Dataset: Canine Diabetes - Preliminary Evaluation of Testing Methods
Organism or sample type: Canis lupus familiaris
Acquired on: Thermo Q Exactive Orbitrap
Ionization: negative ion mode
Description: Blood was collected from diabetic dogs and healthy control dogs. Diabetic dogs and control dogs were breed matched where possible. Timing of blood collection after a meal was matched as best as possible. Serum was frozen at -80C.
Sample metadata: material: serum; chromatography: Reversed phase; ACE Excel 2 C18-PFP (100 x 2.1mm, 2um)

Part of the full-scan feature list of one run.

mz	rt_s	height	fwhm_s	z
363.0908	688	1.8e5	2	1
449.0651	688	1.5e5	2	1
361.0938	688	5.4e5	3	-
399.1221	688	1.8e5	2	1
164.8359	688	1.3e5	6	-
501.0808	688	9.2e4	2	1
439.1096	688	3.5e5	2	1
388.1131	688	1.0e5	2	1
155.1077	688	8.0e4	2	-
172.8675	688	6.8e4	26	-
248.9802	690	2.9e5	3	1
294.9856	690	1.3e5	2	1
178.9489	690	7.5e4	63	-
243.1599	691	3.7e5	2	1
170.9442	691	7.9e4	64	-
387.2863	691	1.4e5	2	1
146.9386	692	4.8e5	101	1
107.0442	692	9.5e4	11	-
148.0516	692	8.3e4	10	-
88.9877	693	2.0e5	11	-
166.9243	693	1.1e5	62	-
331.2490	693	8.1e4	2	1
513.2451	694	9.3e4	2	1
201.1496	694	7.4e4	4	1
310.9309	695	8.9e4	62	-
255.1601	696	2.0e5	3	1
180.1029	698	4.3e5	2	1
331.2386	698	1.1e5	4	-
251.0924	698	7.3e4	2	-
365.2098	699	1.4e5	4	-
398.2240	699	7.2e4	4	1
397.2205	700	3.4e5	4	-
253.1444	700	1.4e5	2	1
331.2494	702	1.1e5	2	1
584.3567	702	2.2e5	5	1
445.2959	705	3.3e5	2	1
180.8996	705	1.1e5	91	-
311.1863	707	1.9e5	2	1
193.0868	707	8.5e4	2	1
102.9566	707	5.2e5	91	-
197.9631	707	1.2e5	62	-
269.1757	707	9.6e4	2	1
325.2018	709	1.2e5	2	1
187.1339	710	1.2e5	10	1
376.2256	710	1.5e5	2	1
207.1389	712	1.6e5	3	1
201.9912	712	1.6e5	4	1
90.9332	713	7.0e4	2	-
331.2490	714	1.1e5	2	1
239.1652	715	1.6e5	2	1
307.1548	715	1.2e5	2	1
119.9470	716	1.6e5	64	-
117.0194	716	7.0e4	4	-
257.1757	717	2.7e5	2	1
314.1609	718	1.7e5	2	1
240.0877	718	9.8e4	2	-
104.9537	718	2.0e5	92	-
180.9730	719	3.5e5	98	-
309.1706	721	4.5e5	2	1
114.9898	722	7.1e4	126	-
112.9985	723	1.9e5	71	-
214.0873	723	2.9e5	2	1
279.1599	724	7.0e4	2	1
92.9278	725	7.2e4	90	-
236.1415	726	8.2e4	3	1
177.0919	726	9.1e4	2	-
361.1631	727	4.2e5	2	1
236.1055	727	1.5e5	2	1
329.1522	727	1.4e5	2	1
220.1458	727	7.1e4	2	-
92.0066	727	2.5e5	147	-
221.1543	727	1.4e5	2	1
395.2436	727	9.1e4	2	1
273.2070	727	8.2e4	2	1
90.9332	728	7.1e4	13	-
88.9877	728	1.2e5	1	-
239.1651	731	1.5e5	2	1
377.1579	731	7.6e4	2	1
129.9758	731	2.5e5	63	-
207.1388	731	2.9e5	4	1
243.1963	732	8.6e4	2	1
500.2783	732	6.9e4	5	1
307.1913	733	9.1e4	2	1
435.2962	740	3.4e5	2	1
248.9603	740	1.8e5	98	-
425.2677	740	9.8e4	2	1
146.9659	741	1.8e5	63	-
136.8946	741	1.1e5	71	-
90.9332	742	8.1e4	17	-
512.2991	743	1.2e5	3	1
277.1807	745	1.0e5	2	1
239.1288	745	8.3e4	3	1
378.2413	745	4.2e5	2	1
309.1706	745	2.5e5	5	1
287.2227	745	6.8e4	2	1
90.9332	748	8.8e4	4	-
271.1914	749	1.0e5	2	1
498.2626	749	1.5e5	2	1
309.1706	751	4.1e5	2	1
315.2538	751	6.9e4	3	1
